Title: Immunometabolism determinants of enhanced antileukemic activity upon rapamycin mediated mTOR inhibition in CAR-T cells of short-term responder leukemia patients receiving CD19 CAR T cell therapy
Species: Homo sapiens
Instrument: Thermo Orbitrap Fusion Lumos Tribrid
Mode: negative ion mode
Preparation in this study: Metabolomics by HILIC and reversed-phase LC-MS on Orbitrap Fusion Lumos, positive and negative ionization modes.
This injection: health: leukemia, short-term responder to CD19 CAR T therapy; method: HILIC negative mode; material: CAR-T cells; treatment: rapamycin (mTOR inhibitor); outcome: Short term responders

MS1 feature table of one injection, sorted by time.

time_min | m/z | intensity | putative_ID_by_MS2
10.71 | 203.0475 | 1.7e6 |
10.71 | 287.0600 | 1.4e6 |
10.71 | 117.0195 | 1.2e6 | C4H5O4-
10.71 | 272.0690 | 6.1e5 |
10.73 | 206.0220 | 6.1e5 |
10.76 | 239.0707 | 1.5e6 | C7H15N2O5S-
10.77 | 119.0171 | 9.3e5 |
10.77 | 221.0307 | 7.4e5 |
10.78 | 305.0231 | 2.5e6 |
10.79 | 387.0261 | 1.4e6 |
10.80 | 196.9943 | 6.0e5 |
10.80 | 469.0293 | 5.7e5 |
10.81 | 172.9579 | 8.2e5 |
10.81 | 146.9659 | 6.0e5 |
10.83 | 266.0815 | 1.5e6 | C8H16N3O5S-
10.84 | 337.0589 | 5.8e5 |
10.85 | 77.0546 | 4.7e6 |
10.85 | 339.0683 | 6.2e5 |
10.85 | 206.0220 | 5.7e5 |
10.86 | 121.0444 | 5.8e7 |
10.86 | 265.0780 | 2.0e6 |
10.86 | 120.0384 | 1.2e6 |
10.86 | 102.0277 | 1.1e6 |
10.86 | 317.0863 | 9.5e5 |
10.86 | 77.0546 | 5.2e6 |
10.86 | 295.1043 | 2.3e6 |
10.87 | 151.0706 | 9.0e7 |
10.87 | 173.0527 | 6.8e6 |
10.87 | 106.0776 | 4.3e6 |
10.87 | 150.0677 | 4.1e6 |
10.87 | 369.0944 | 3.7e6 |
10.87 | 88.0671 | 3.6e6 |
10.87 | 347.1126 | 3.2e6 |
10.87 | 325.1308 | 2.8e6 |
10.87 | 86.0514 | 1.1e6 |
10.87 | 543.1551 | 6.6e5 |
10.87 | 565.1369 | 5.5e5 |
10.88 | 255.0558 | 1.7e6 |
10.88 | 102.0277 | 7.7e5 |
10.88 | 73.0295 | 7.2e5 |
10.90 | 433.1334 | 6.5e5 |
10.91 | 322.0690 | 1.3e6 |
10.91 | 411.1515 | 8.8e5 |
10.91 | 89.0245 | 8.2e5 | C3H5O3-
10.91 | 85.0044 | 6.7e5 |
10.91 | 411.0568 | 6.7e5 |
10.93 | 121.0445 | 1.1e7 |
10.94 | 117.0194 | 3.5e6 | C4H5O4-
10.94 | 73.0295 | 9.5e5 |
10.94 | 161.0456 | 7.2e5 | Meglutol, C6H10O5 [M-H]-
10.95 | 475.1902 | 7.4e6 |
10.95 | 106.0776 | 1.5e6 |
10.95 | 389.1696 | 1.2e6 |
10.95 | 119.0350 | 1.1e6 |
10.96 | 237.0912 | 3.5e8 | C8H18N2O4S [M-H]-
10.96 | 191.0198 | 1.3e6 | Citric acid, C6H8O7 [M-H]-
10.96 | 79.9572 | 1.1e6 |
10.98 | 497.1721 | 7.0e6 |
10.98 | 287.9942 | 2.8e6 |
10.98 | 211.0758 | 9.0e5 |
10.98 | 145.0507 | 8.6e5 | C6H9O4-
10.98 | 89.0245 | 7.4e5 | C3H5O3-
10.99 | 122.9758 | 7.1e5 | C2H3O4S-
11.01 | 319.0945 | 4.5e6 |
11.01 | 411.0568 | 1.1e6 |
11.02 | 322.0690 | 1.4e6 |
11.02 | 401.0977 | 8.3e5 |
11.02 | 122.9758 | 6.9e5 | C2H3O4S-
11.03 | 112.9856 | 3.4e6 | C2F3O2-
11.03 | 182.9886 | 1.1e6 | C3HF6O2-
11.03 | 119.0170 | 7.9e5 |
11.05 | 223.0200 | 1.0e6 |
11.05 | 250.0866 | 7.1e5 |
11.10 | 305.0231 | 8.7e5 |
11.14 | 146.9659 | 7.3e5 |
11.16 | 142.0204 | 7.5e5 |
11.16 | 146.9659 | 7.4e5 |
11.26 | 146.9660 | 7.0e5 |
11.38 | 85.0044 | 6.9e5 | C2HN2O2-
11.44 | 193.0652 | 6.8e6 |
11.44 | 275.0684 | 6.0e5 |
11.47 | 155.0018 | 8.4e5 |
11.58 | 155.0018 | 9.1e5 |
11.61 | 245.0431 | 1.6e6 | C6H14O8P-
11.61 | 119.0350 | 6.0e5 |
11.62 | 172.0362 | 2.3e6 |
11.62 | 345.0796 | 7.7e5 |
11.64 | 196.9943 | 6.6e5 |
11.66 | 155.0018 | 9.4e5 |
11.74 | 155.0018 | 9.2e5 |
11.78 | 98.9720 | 5.9e5 |
11.83 | 316.1166 | 3.3e6 | C8H20NO6P [M+CH3COO]-
11.83 | 242.0799 | 2.9e6 | C7H17NO6P-
11.84 | 402.1646 | 5.8e5 |
11.85 | 145.0618 | 1.6e7 | C5H9N2O3-
11.85 | 127.0513 | 9.6e5 | C5H7N2O2-
11.85 | 155.0017 | 8.5e5 |
11.86 | 313.1130 | 1.8e6 |
11.86 | 227.0650 | 1.3e6 |
11.86 | 319.0270 | 1.1e6 |
11.90 | 104.0353 | 2.3e6 | C3H6NO3-
11.92 | 104.0353 | 3.4e6 | C3H6NO3-
11.92 | 117.0194 | 1.1e6 | C4H5O4-
11.93 | 179.0561 | 1.1e7 | C6H11O6-
11.93 | 239.0772 | 1.0e7 | C8H15O8-
11.93 | 215.0327 | 3.0e6 |
11.93 | 284.0987 | 8.7e5 |
11.93 | 161.0456 | 5.7e5 |
11.95 | 253.0864 | 8.5e5 | C8H17N2O5S-
12.00 | 131.0462 | 3.4e6 |
12.04 | 214.0485 | 6.5e6 | C5H13NO6P-
12.12 | 98.9720 | 5.9e5 |
12.13 | 155.0018 | 9.4e5 |
12.18 | 232.9247 | 2.0e6 |
12.21 | 208.9346 | 1.1e6 |
12.22 | 172.9579 | 3.2e6 |
12.22 | 346.0558 | 2.3e6 | C10H13N5O7P-
12.22 | 117.0194 | 1.0e6 | C4H5O4-
12.22 | 155.0018 | 9.8e5 |
12.22 | 234.9758 | 6.5e5 |
12.23 | 171.0064 | 1.6e6 |
12.25 | 89.0245 | 9.2e5 | C3H5O3-
12.26 | 155.0018 | 9.8e5 |
12.30 | 154.9474 | 5.7e5 |
12.31 | 119.0350 | 6.9e5 |
12.33 | 217.0030 | 1.1e6 |
12.37 | 315.0810 | 1.1e6 |
12.37 | 168.0279 | 6.6e5 |
12.38 | 146.0459 | 2.8e7 | C5H8NO4-
12.38 | 96.9697 | 4.5e6 |
12.38 | 102.0561 | 2.2e6 |
12.38 | 128.0354 | 2.1e6 | C5H6NO3-
12.38 | 266.0047 | 1.3e6 |
12.38 | 244.0228 | 2.2e6 | C5H11NO8P-
12.38 | 138.9708 | 8.7e5 |
12.40 | 96.9697 | 3.1e7 |
12.40 | 78.9591 | 1.4e7 |
12.40 | 195.0447 | 1.2e7 |
12.40 | 111.0089 | 1.8e6 | C5H3O3-
12.41 | 191.0199 | 3.0e7 | Citric acid, C6H8O7 [M-H]-
12.41 | 306.0766 | 2.2e6 |
12.41 | 119.0350 | 8.4e5 |
12.41 | 73.0296 | 6.0e5 |
12.42 | 194.9465 | 2.3e7 |
12.42 | 292.9235 | 6.6e6 |
12.42 | 390.9006 | 9.3e5 |
12.43 | 196.8948 | 6.4e5 |
12.45 | 78.9591 | 2.4e7 |
12.46 | 96.9696 | 5.1e7 |
12.46 | 176.9360 | 1.2e7 |
12.47 | 78.9591 | 2.1e7 |
12.50 | 414.8462 | 1.3e6 |
12.50 | 512.8233 | 6.6e5 |
12.54 | 96.9697 | 3.5e7 |
12.54 | 78.9591 | 1.7e7 |
12.61 | 96.9697 | 2.5e7 | H2O4P-
12.61 | 132.0303 | 7.5e5 | C4H7NO4 [M-H]-
12.62 | 78.9591 | 1.2e7 |
12.62 | 314.9056 | 1.6e6 |
12.62 | 216.9285 | 1.5e6 |
12.62 | 334.8799 | 1.1e6 |
12.62 | 412.8826 | 8.7e5 |
12.62 | 198.9178 | 6.3e5 |
12.68 | 119.0350 | 7.6e5 |
12.69 | 96.9697 | 1.8e7 | H2O4P-
12.69 | 78.9591 | 8.7e6 |
12.69 | 254.9134 | 1.5e6 |
12.69 | 558.0651 | 1.0e6 | C15H22N5O14P2-
12.75 | 606.0754 | 1.0e6 |
12.76 | 333.0594 | 1.5e6 | C9H18O11P-
12.77 | 174.9471 | 9.7e5 |
12.78 | 96.9695 | 1.4e7 | H2O4P-
12.81 | 173.1045 | 1.6e6 | C6H13N4O2-
12.81 | 78.9592 | 5.0e6 |
12.83 | 259.0224 | 1.8e6 |
12.83 | 155.0018 | 5.6e5 |
12.87 | 96.9606 | 1.4e7 |
12.89 | 96.9606 | 2.0e7 |
12.90 | 194.9277 | 2.1e6 |
12.90 | 194.9370 | 1.1e6 |
12.92 | 96.9689 | 6.6e6 | H2O4P-
12.94 | 96.9606 | 8.5e6 |
12.97 | 78.9591 | 3.2e6 |
12.98 | 96.9696 | 7.7e6 | H2O4P-
12.99 | 78.9591 | 3.4e6 |
13.01 | 155.0018 | 5.7e5 |
13.06 | 174.9470 | 8.7e5 |
13.08 | 78.9591 | 3.0e6 |
13.10 | 155.0018 | 5.9e5 |
13.11 | 78.9591 | 2.7e6 |
13.15 | 96.9696 | 6.2e6 |
13.19 | 155.0018 | 6.2e5 |
13.25 | 96.9697 | 5.2e6 |
13.25 | 133.0143 | 8.1e5 | Malic acid, C4H6O5 [M-H]-
13.30 | 78.9591 | 2.1e6 |
13.36 | 96.9697 | 4.3e6 |
13.46 | 155.0018 | 6.6e5 |
13.46 | 119.0350 | 5.7e5 |
13.51 | 96.9696 | 3.3e6 |
13.52 | 78.9590 | 1.5e6 |
